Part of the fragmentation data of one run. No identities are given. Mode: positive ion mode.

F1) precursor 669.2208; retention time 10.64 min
237.0803; 21 / 357.0822; 50
371.1862; 27 / 407.4677; 21
525.2196; 22 / 532.9619; 53
539.2949; 28 / 584.0505; 100
585.0090; 34 / 606.0524; 41
608.7183; 30 / 609.4787; 22
611.3262; 52 / 625.6705; 30
627.0655; 21 / 632.9700; 25
650.5214; 26 / 651.4172; 95

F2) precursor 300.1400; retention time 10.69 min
114.0213; 18 / 154.0659; 7
165.9321; 14 / 180.1863; 10
188.1914; 12 / 206.2267; 11
209.0478; 6 / 214.7790; 8
223.2713; 6 / 224.0390; 17
240.3035; 15 / 241.0894; 33
247.2417; 12 / 265.0042; 35
272.3007; 9 / 282.2464; 47
283.1632; 100 / 284.1403; 18

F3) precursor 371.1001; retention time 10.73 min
91.0570; 2 / 133.0860; 2
149.0446; 5 / 266.9987; 56
268.9796; 3 / 281.0512; 11
285.0096; 100 / 299.0610; 7
339.0386; 4 / 355.0697; 88

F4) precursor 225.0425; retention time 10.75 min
95.0361; 9 / 104.8552; 8
105.0331; 26 / 123.0806; 10
123.9933; 7 / 124.0858; 11
125.0709; 15 / 137.0976; 9
152.8987; 7 / 157.0238; 9
165.0915; 13 / 166.9572; 57
176.8556; 7 / 207.1022; 9
207.1495; 20 / 209.0284; 100
211.0083; 20 / 219.0265; 7

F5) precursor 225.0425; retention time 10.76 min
111.0508; 4 / 122.9675; 4
137.1404; 3 / 141.0206; 3
151.1070; 9 / 161.1619; 5
165.1241; 11 / 166.0384; 3
167.1031; 8 / 179.1224; 16
181.1704; 2 / 183.1206; 11
189.0498; 5 / 197.0045; 10
206.1172; 3 / 207.1318; 58
208.8823; 100 / 210.9026; 13

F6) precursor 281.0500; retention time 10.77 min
105.0018; 7 / 149.0635; 9
150.0057; 14 / 150.9958; 19
179.1390; 6 / 193.1030; 11
199.1385; 7 / 205.0804; 22
206.1760; 40 / 207.1310; 49
220.1585; 7 / 221.2108; 29
223.2122; 6 / 229.0968; 8
238.9274; 13 / 245.2661; 30
263.2766; 100 / 264.1995; 7

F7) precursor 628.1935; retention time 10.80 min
207.1115; 4 / 222.9725; 57
225.0028; 8 / 244.0425; 4
297.0197; 4 / 355.0507; 37
370.9896; 100 / 429.0865; 4
444.2019; 6 / 445.0220; 45
542.9852; 7 / 568.6981; 4
569.9450; 7 / 592.5130; 9
593.1776; 30 / 609.1448; 4
610.3242; 17 / 611.1923; 27

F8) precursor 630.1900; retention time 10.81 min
223.1417; 36 / 225.0366; 37
356.2006; 16 / 357.1380; 19
371.0526; 65 / 372.0806; 34
373.1690; 100 / 445.2332; 14
446.1863; 21 / 447.2234; 22
545.1492; 29 / 546.0284; 14
572.1529; 15 / 593.6710; 18
595.0903; 52 / 611.5192; 16
612.5845; 65 / 613.2878; 15

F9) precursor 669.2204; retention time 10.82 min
128.9517; 16 / 137.0443; 15
143.0258; 15 / 164.9274; 14
191.2233; 19 / 307.0690; 17
328.8337; 100 / 413.8083; 23
416.3469; 13 / 465.5090; 22
499.0831; 28 / 536.1440; 15

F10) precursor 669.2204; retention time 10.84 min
221.1510; 20 / 307.1490; 19
321.0493; 19 / 357.2167; 25
534.0314; 20 / 539.2081; 39
541.2672; 21 / 583.9973; 100
585.1176; 22 / 595.2949; 31
606.4406; 21 / 609.0033; 36
611.2035; 34 / 633.0792; 39
634.6328; 28 / 639.0996; 20
651.2437; 89 / 652.1286; 20

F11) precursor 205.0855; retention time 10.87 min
105.0741; 7 / 205.0860; 100

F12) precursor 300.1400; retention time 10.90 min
144.0976; 6 / 152.0638; 7
153.0035; 8 / 156.1992; 10
168.1518; 11 / 172.1765; 6
184.1582; 6 / 226.1660; 12
236.0949; 7 / 240.1230; 14
243.2167; 7 / 258.0963; 17
258.7790; 6 / 264.2263; 10
265.2543; 10 / 273.1409; 8
282.1523; 66 / 283.1648; 100

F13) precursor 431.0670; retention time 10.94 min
98.9839; 31 / 147.0655; 11
149.0447; 29 / 150.0436; 5
151.0416; 9 / 208.9535; 7
227.0391; 4 / 311.2942; 52
312.2966; 11 / 326.9873; 5
328.8341; 7 / 341.0176; 18
342.0180; 26 / 343.0151; 100
359.0292; 15 / 360.0296; 15
361.0259; 70 / 371.1623; 11

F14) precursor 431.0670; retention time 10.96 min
208.8824; 3 / 283.1789; 2
311.3513; 28 / 318.9675; 4
320.9457; 7 / 340.9886; 13
342.0232; 17 / 342.9851; 100
343.9247; 3 / 358.9113; 4
360.9774; 17 / 371.2008; 3
372.2090; 2 / 373.1463; 2
413.3288; 8 / 414.9894; 83

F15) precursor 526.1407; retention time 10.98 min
327.0356; 20 / 365.2009; 2
430.9533; 6 / 441.0827; 7
449.2289; 3 / 463.0534; 3
466.2101; 4 / 490.4039; 3
509.1429; 100 / 510.0554; 2
517.5034; 4

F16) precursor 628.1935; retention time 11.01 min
207.0503; 6 / 223.0918; 51
297.1140; 5 / 326.3162; 7
355.1019; 30 / 371.1299; 100
415.2046; 17 / 445.0410; 49
506.9622; 7 / 534.0235; 5
542.9913; 18 / 591.7349; 5
592.4998; 11 / 593.1517; 40
608.9544; 6 / 609.7147; 8
610.4972; 34 / 611.3452; 34

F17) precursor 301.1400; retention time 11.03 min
149.1730; 2 / 177.2156; 3
187.1045; 9 / 227.2053; 3
240.2106; 100 / 241.1472; 3
242.0866; 4 / 245.1290; 6
255.2006; 5 / 265.1882; 2
282.1745; 2 / 283.3252; 16
284.2014; 10

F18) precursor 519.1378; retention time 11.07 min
130.1064; 4 / 147.0655; 19
149.0448; 66 / 167.0555; 7
176.9022; 3 / 221.0847; 15
223.0641; 8 / 225.0429; 5
281.0509; 100 / 299.0612; 76
305.2890; 3 / 326.9646; 22
341.0172; 15 / 344.9756; 28
359.0299; 11 / 371.3691; 3
415.0363; 24 / 486.9181; 3

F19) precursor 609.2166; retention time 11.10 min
237.0116; 13 / 361.2451; 11
379.4025; 11 / 384.9510; 13
386.9325; 14 / 403.2489; 14
449.2204; 11 / 479.5169; 17
507.6017; 13 / 524.1226; 28
525.1052; 29 / 535.0519; 16
545.0377; 25 / 546.2909; 12
549.3419; 14 / 553.3894; 35
591.5317; 82 / 592.4197; 100

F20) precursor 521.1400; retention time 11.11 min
281.0370; 19 / 282.0258; 8
282.9980; 27 / 299.0535; 4
300.7578; 6 / 503.8836; 7
505.0226; 100

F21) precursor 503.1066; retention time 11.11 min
147.0656; 32 / 149.0448; 100
167.0555; 11 / 221.0843; 25
239.0949; 7 / 281.0511; 91
299.0616; 62 / 326.9658; 29
341.0177; 24 / 344.9764; 35
359.0287; 15 / 399.0061; 2
415.0368; 52

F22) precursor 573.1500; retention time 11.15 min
373.1538; 10 / 374.0548; 8
375.0523; 9 / 376.1053; 15
487.9073; 6 / 489.1252; 3
497.2069; 2 / 508.0417; 6
523.1378; 17 / 524.1307; 100
525.3293; 3 / 529.2487; 3
535.1127; 4 / 554.6780; 3
555.5051; 3 / 556.3981; 6
564.0869; 13

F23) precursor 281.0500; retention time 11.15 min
107.1243; 12 / 111.0361; 10
123.0763; 11 / 150.1275; 13
150.9748; 14 / 181.1051; 13
205.0157; 12 / 206.1839; 35
207.2117; 62 / 209.0103; 16
235.1742; 18 / 245.1411; 36
254.7931; 12 / 263.1166; 100
264.2850; 11 / 265.0734; 13
266.1284; 13 / 267.0149; 27

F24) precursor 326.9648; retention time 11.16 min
137.0232; 1 / 215.0702; 3
311.9406; 1 / 326.9645; 100

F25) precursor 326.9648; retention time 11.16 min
132.9198; 49 / 134.9749; 18
136.8741; 31 / 157.0582; 12
171.0253; 12 / 195.1365; 12
197.0573; 39 / 215.0653; 22
221.1068; 21 / 225.0812; 20
251.0576; 100 / 265.2058; 20
267.1415; 50 / 280.2156; 18
285.0733; 23 / 292.2368; 14
308.1693; 51 / 309.2330; 79

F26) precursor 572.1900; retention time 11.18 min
326.0885; 3 / 372.0088; 7
373.0172; 19 / 374.0644; 8
375.0968; 11 / 436.9853; 2
487.2213; 2 / 507.1407; 3
521.2980; 4 / 522.1935; 9
523.1290; 100 / 554.3372; 4
563.0638; 21

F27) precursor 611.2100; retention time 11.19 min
311.2295; 17 / 347.2772; 16
355.1994; 24 / 356.1258; 100
426.4524; 15 / 440.8270; 15
463.1792; 18 / 493.0702; 18
507.3226; 15 / 523.1697; 28
525.7515; 28 / 526.8657; 26
547.9061; 16 / 551.2928; 32
575.3019; 27 / 592.8498; 25
593.4521; 30 / 594.2951; 38

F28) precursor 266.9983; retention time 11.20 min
120.1337; 1 / 122.0594; 2
129.0728; 3 / 135.9456; 1
145.1042; 6 / 180.8208; 1
180.8276; 1 / 183.0906; 2
209.0797; 2 / 250.9670; 2
251.9635; 1 / 266.9991; 100

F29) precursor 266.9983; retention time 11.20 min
123.1314; 26 / 129.1116; 16
133.0031; 10 / 137.1037; 11
151.1005; 19 / 153.0658; 9
168.9952; 34 / 176.1404; 37
177.0507; 11 / 178.9954; 23
193.0264; 16 / 219.1800; 9
219.8316; 9 / 221.1663; 21
231.2495; 14 / 239.1359; 19
248.2888; 24 / 249.2317; 100

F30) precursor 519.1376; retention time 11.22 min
117.0600; 5 / 140.8922; 6
147.0654; 21 / 149.0447; 58
160.0850; 6 / 163.0596; 8
175.1584; 5 / 201.7835; 6
221.0829; 11 / 260.2498; 5
281.0509; 100 / 297.0350; 6
299.0616; 65 / 326.9644; 17
341.0156; 12 / 344.9765; 22
359.0309; 11 / 415.0367; 23

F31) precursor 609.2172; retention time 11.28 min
355.0612; 23 / 377.3841; 10
473.1971; 22 / 489.2361; 10
491.1682; 10 / 506.7490; 13
524.1529; 18 / 524.9467; 35
535.0679; 24 / 545.5827; 15
548.4985; 13 / 549.3356; 38
550.2032; 15 / 551.2385; 18
565.1629; 18 / 573.1729; 13
591.2714; 100 / 592.3883; 55

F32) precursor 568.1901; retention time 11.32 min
297.0599; 2 / 355.0446; 3
371.0201; 46 / 482.9649; 3
503.1129; 2 / 508.3159; 3
519.0257; 100 / 550.5123; 6
551.4401; 10

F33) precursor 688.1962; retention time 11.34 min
207.0422; 5 / 223.1345; 12
281.0960; 14 / 297.0861; 6
298.9800; 3 / 341.0374; 4
355.0332; 29 / 371.1584; 23
429.0247; 100 / 431.1234; 4
445.0758; 32 / 503.1676; 17
603.0931; 5 / 651.0089; 21
653.2095; 4 / 669.6224; 4
670.5368; 10 / 671.4577; 10

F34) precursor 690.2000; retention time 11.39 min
223.0975; 13 / 281.0195; 9
300.8735; 9 / 355.0287; 20
356.0932; 15 / 357.0811; 41
373.0862; 18 / 429.0052; 57
429.9950; 42 / 430.9915; 100
444.9919; 14 / 446.1787; 12
447.1340; 27 / 451.0933; 11
605.1773; 12 / 652.9231; 40
671.5684; 10 / 673.3198; 18

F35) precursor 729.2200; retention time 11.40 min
354.9749; 15 / 369.1920; 20
467.2916; 17 / 550.9691; 20
593.1220; 15 / 599.3246; 17
616.9453; 19 / 641.5694; 15
643.8573; 80 / 655.1440; 14
657.2591; 16 / 669.4549; 15
671.4480; 19 / 693.7162; 17
698.5369; 16 / 710.6917; 31
711.5561; 100 / 712.7262; 32

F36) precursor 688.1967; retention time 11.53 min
223.0787; 6 / 281.0006; 13
296.9029; 5 / 298.8948; 6
354.9699; 16 / 371.0638; 25
428.9669; 100 / 431.0434; 10
445.0169; 23 / 503.1582; 14
552.8196; 6 / 603.0440; 10
643.9571; 6 / 651.0423; 14
653.1185; 11 / 669.7108; 20
670.5460; 14 / 671.4999; 18

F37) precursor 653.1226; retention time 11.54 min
147.0656; 30 / 149.0446; 96
167.0551; 9 / 207.0300; 5
221.0841; 55 / 223.0632; 5
225.0425; 6 / 239.0952; 16
281.0508; 35 / 299.0615; 15
309.2761; 4 / 326.9652; 20
341.0160; 8 / 344.9759; 28
415.0350; 35 / 460.9508; 100
475.0016; 19 / 549.0191; 6

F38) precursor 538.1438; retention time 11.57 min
222.8847; 100 / 237.2514; 78
272.9425; 75

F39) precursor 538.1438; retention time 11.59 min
281.0737; 4 / 299.0628; 10
389.1133; 3 / 401.9130; 4
430.4165; 3 / 431.0433; 21
450.4000; 3 / 460.8018; 3
478.2064; 3 / 492.2683; 3
495.9828; 5 / 502.5372; 3
505.1606; 3 / 518.4428; 3
519.5668; 10 / 520.9275; 100
521.9196; 5 / 529.1995; 4

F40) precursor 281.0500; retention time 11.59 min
105.0536; 12 / 127.0802; 6
139.1000; 5 / 144.0644; 5
149.0770; 15 / 150.0390; 4
151.0264; 10 / 169.0568; 5
205.0082; 22 / 206.1078; 30
207.0211; 38 / 221.0695; 8
235.2320; 11 / 239.1417; 8
245.1978; 37 / 263.1994; 100
266.9515; 8 / 281.0480; 49

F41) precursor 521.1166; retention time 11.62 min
207.0102; 8 / 209.0822; 3
223.0036; 48 / 225.1220; 5
281.0158; 100 / 281.8537; 4
283.1242; 5 / 297.0359; 38
298.9570; 60 / 357.1244; 7
435.9607; 4 / 461.1385; 6
463.3355; 5 / 501.7020; 3
502.5903; 45 / 503.2461; 65
504.1499; 15 / 505.1134; 13

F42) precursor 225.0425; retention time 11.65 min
166.9578; 9 / 197.0975; 5
207.0313; 14 / 209.0286; 100
211.0083; 20

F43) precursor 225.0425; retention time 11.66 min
122.0735; 2 / 125.0041; 2
137.0910; 7 / 143.0730; 2
153.0347; 2 / 154.1128; 2
179.1121; 6 / 189.1164; 3
191.0186; 3 / 207.1016; 23
209.0748; 100 / 209.9019; 6
211.0257; 15 / 212.1021; 4

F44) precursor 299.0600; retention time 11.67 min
109.1495; 4 / 113.0521; 12
122.8622; 4 / 137.1568; 4
153.0401; 6 / 171.1558; 4
199.1939; 13 / 214.9521; 5
223.2073; 4 / 239.2294; 7
241.0114; 3 / 253.2084; 20
257.0628; 10 / 263.2963; 11
267.3028; 5 / 271.2360; 5
281.1623; 61 / 283.0133; 100

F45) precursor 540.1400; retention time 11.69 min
265.1003; 3 / 281.1074; 2
283.2491; 2 / 300.9814; 4
327.0885; 7 / 403.8720; 3
437.0031; 3 / 455.0844; 4
475.3752; 2 / 477.2341; 4
479.4815; 3 / 480.2643; 4
482.8274; 3 / 490.3559; 2
505.3252; 2 / 520.3696; 3
521.9419; 18 / 523.0286; 100

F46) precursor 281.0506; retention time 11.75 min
104.9941; 6 / 112.1145; 7
152.9156; 6 / 163.0125; 9
169.2013; 9 / 192.9378; 7
205.1230; 12 / 206.0523; 12
207.0757; 37 / 221.1588; 15
225.2518; 8 / 233.1299; 8
235.1513; 7 / 243.9871; 10
245.1864; 14 / 253.1666; 6
263.0352; 100 / 263.8377; 7

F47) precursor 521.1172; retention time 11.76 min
207.0882; 8 / 223.0078; 43
225.0837; 4 / 281.0026; 100
297.0580; 40 / 299.0256; 42
357.1750; 7 / 385.2514; 5
436.0435; 5 / 459.3795; 4
461.2337; 13 / 479.3184; 3
485.9105; 3 / 489.1186; 3
502.4105; 49 / 503.1499; 62
504.0841; 28 / 505.1551; 12

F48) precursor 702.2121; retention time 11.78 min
131.9877; 2 / 149.0449; 10
207.0328; 4 / 223.0634; 24
225.0430; 9 / 248.9801; 3
266.9987; 12 / 281.0505; 28
285.0095; 24 / 299.0612; 18
341.0174; 38 / 355.0696; 100
359.0288; 22 / 371.1017; 8
387.0196; 2 / 429.0882; 13
529.0597; 2 / 571.1094; 2

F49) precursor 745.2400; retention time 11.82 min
279.0728; 13 / 375.0403; 100
448.9966; 18 / 467.3267; 13
488.9111; 18 / 521.2996; 17
521.9531; 12 / 522.8253; 15
536.9476; 21 / 540.9849; 61
597.0380; 28 / 610.4733; 26
657.5951; 18 / 685.3876; 28
687.4848; 43 / 710.4022; 22
727.4567; 53 / 736.1211; 17

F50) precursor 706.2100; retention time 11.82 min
225.0360; 18 / 357.1709; 17
358.1004; 13 / 359.2079; 16
372.2032; 11 / 373.1340; 39
374.0919; 18 / 375.2137; 35
431.1009; 35 / 432.1212; 29
433.1017; 29 / 446.1704; 23
447.1005; 65 / 448.2198; 24
449.1676; 63 / 655.0893; 14
669.7686; 22 / 671.1372; 100

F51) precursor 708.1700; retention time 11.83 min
432.9906; 61 / 672.5212; 53
673.2275; 100

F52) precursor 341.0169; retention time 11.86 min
73.0993; 4 / 324.9592; 100
325.9080; 27 / 326.9604; 3

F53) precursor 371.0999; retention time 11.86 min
149.0446; 7 / 266.9988; 59
268.9782; 4 / 281.0511; 9
285.0095; 100 / 299.0619; 6
339.0375; 3 / 355.0696; 88

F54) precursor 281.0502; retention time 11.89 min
149.1612; 29 / 205.0868; 61
207.1387; 19 / 254.8595; 9
263.0926; 100 / 264.7794; 86
265.9052; 33 / 267.0450; 47
267.9337; 16 / 269.0753; 20
272.1139; 23

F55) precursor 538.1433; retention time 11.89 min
131.8566; 5 / 151.0719; 4
157.8938; 4 / 207.0317; 6
223.0637; 100 / 225.0425; 17
230.9011; 4 / 241.2970; 4
281.0508; 51 / 287.1990; 4
287.8841; 4 / 297.0844; 4
299.0612; 35 / 327.8380; 4
439.9572; 4 / 477.4811; 4
499.5769; 4 / 534.9175; 4

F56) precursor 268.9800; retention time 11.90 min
114.8634; 1 / 115.9239; 1
121.0357; 1 / 154.9316; 1
174.8611; 1 / 202.9674; 1
203.2038; 1 / 240.8085; 1
248.9794; 2 / 268.9792; 100

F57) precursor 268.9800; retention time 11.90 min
123.1272; 20 / 171.1333; 15
208.9542; 38 / 253.0677; 100

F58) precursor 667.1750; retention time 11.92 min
251.1970; 3 / 340.9986; 19
347.0257; 3 / 355.1894; 19
429.0378; 100 / 445.1848; 10
479.2523; 7 / 494.3147; 2
514.4244; 5 / 533.5185; 5
567.1861; 3 / 582.0745; 4
591.5172; 7 / 648.8696; 4
649.7057; 3 / 650.3859; 13
651.0762; 11

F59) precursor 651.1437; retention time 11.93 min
221.0990; 40 / 284.9818; 8
295.0830; 19 / 298.8629; 6
355.0492; 70 / 363.1534; 8
414.9491; 30 / 419.3251; 8
428.0027; 6 / 429.0773; 100
488.9560; 21 / 489.8823; 10
563.0888; 26 / 577.1600; 6
595.5386; 6 / 617.4263; 6
633.1043; 55 / 651.1452; 6

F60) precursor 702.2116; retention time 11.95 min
95.0741; 4 / 149.0442; 14
184.9397; 4 / 223.0636; 33
225.0409; 8 / 248.9792; 6
266.9977; 8 / 281.0501; 31
285.0098; 22 / 299.0604; 15
341.0175; 34 / 355.0692; 100
359.0291; 26 / 429.0856; 11
488.2759; 5 / 540.2529; 5
554.8809; 5 / 625.5087; 5

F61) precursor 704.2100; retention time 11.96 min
223.0720; 15 / 225.1384; 12
297.1887; 14 / 298.2303; 12
355.1215; 25 / 357.1124; 17
371.0620; 24 / 372.1281; 23
373.1023; 46 / 429.1306; 29
430.1984; 16 / 431.1636; 67
445.1154; 35 / 446.1449; 35
447.0931; 100 / 521.1547; 10
667.7015; 14 / 669.0385; 100

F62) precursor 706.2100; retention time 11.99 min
225.0136; 19 / 357.0861; 13
371.0655; 24 / 372.1882; 15
373.1439; 23 / 374.1339; 25
375.1386; 16 / 430.1443; 13
431.1287; 47 / 432.0426; 31
433.1270; 40 / 446.0901; 18
447.0852; 48 / 448.2003; 27
449.1422; 40 / 655.1117; 13
670.4150; 27 / 671.1885; 100

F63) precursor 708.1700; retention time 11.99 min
706.8517; 1 / 707.1676; 100
707.5823; 1 / 707.8114; 1
707.9223; 1 / 708.1686; 98
708.5273; 1

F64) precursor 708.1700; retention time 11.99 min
283.0048; 26 / 373.0948; 30
433.0120; 55 / 449.1821; 100
672.3704; 33 / 673.1237; 95

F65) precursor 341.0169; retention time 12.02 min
209.2463; 3 / 305.2755; 4
323.3672; 7 / 324.1449; 4
324.9765; 100 / 326.0723; 73
327.1542; 3

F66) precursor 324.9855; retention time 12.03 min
136.0069; 11 / 136.8488; 43
150.1030; 13 / 179.0865; 8
199.1009; 13 / 210.7837; 12
226.9020; 7 / 265.2271; 52
266.1477; 5 / 267.2756; 46
288.2490; 76 / 289.3035; 9
291.2856; 34 / 307.3057; 100
309.2895; 23

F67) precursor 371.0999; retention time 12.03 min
149.0453; 7 / 266.9987; 57
268.9774; 2 / 281.0512; 10
285.0095; 100 / 299.0606; 5
339.0353; 5 / 355.0696; 88

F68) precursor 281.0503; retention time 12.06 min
122.9993; 46 / 125.1015; 13
137.0331; 20 / 143.1534; 20
150.0208; 14 / 151.0574; 31
153.0958; 13 / 169.0288; 14
171.0186; 11 / 197.2043; 21
199.0910; 19 / 209.9982; 21
223.2072; 36 / 235.2811; 50
253.1231; 17 / 263.1555; 100
266.0005; 13 / 267.0092; 13

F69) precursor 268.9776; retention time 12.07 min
104.9920; 4 / 105.0104; 2
257.1931; 2 / 268.9784; 100

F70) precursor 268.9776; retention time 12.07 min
95.0931; 3 / 107.0690; 4
109.0762; 7 / 123.1635; 21
125.0903; 5 / 135.0673; 4
138.8525; 7 / 155.0883; 15
161.1240; 2 / 177.1878; 16
186.9690; 22 / 210.1512; 8
215.2078; 6 / 227.1578; 15
233.2124; 31 / 250.1243; 8
251.1740; 100 / 252.1724; 10

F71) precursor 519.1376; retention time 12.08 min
122.8498; 7 / 147.0656; 21
149.0448; 66 / 160.8801; 6
167.0539; 7 / 221.0856; 13
221.9100; 6 / 259.1626; 6
281.0509; 100 / 299.0614; 61
326.9636; 17 / 341.0193; 13
344.9763; 21 / 405.1490; 6
415.0382; 26 / 415.9420; 7
430.3109; 6 / 510.8305; 7

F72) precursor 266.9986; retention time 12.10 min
107.9213; 1 / 108.8633; 1
122.0597; 3 / 129.0729; 3
145.1040; 7 / 169.0848; 2
183.0912; 2 / 209.0788; 2
250.9693; 4 / 266.9994; 100

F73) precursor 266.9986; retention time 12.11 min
109.0847; 14 / 111.0302; 12
123.1016; 30 / 129.0234; 13
129.9700; 16 / 145.1288; 12
169.0612; 35 / 171.1100; 11
176.0922; 58 / 177.1403; 32
179.1358; 17 / 193.1389; 21
203.2137; 19 / 207.0189; 43
208.9927; 25 / 211.1199; 19
249.1620; 100 / 250.0485; 15

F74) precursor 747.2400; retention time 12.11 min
171.1909; 16 / 227.9727; 21
239.0456; 20 / 265.2448; 13
357.2523; 23 / 507.1961; 34
547.5278; 32 / 586.2129; 15
589.8194; 27 / 662.9818; 34
684.7302; 23 / 687.4479; 46
688.4330; 22 / 711.4160; 50
717.5292; 15 / 728.3516; 27
729.4906; 100 / 730.6226; 37

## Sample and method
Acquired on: LTQ Velos ETD
Run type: blank
Method: LC-MS/MS lipidomics, positive mode
Title: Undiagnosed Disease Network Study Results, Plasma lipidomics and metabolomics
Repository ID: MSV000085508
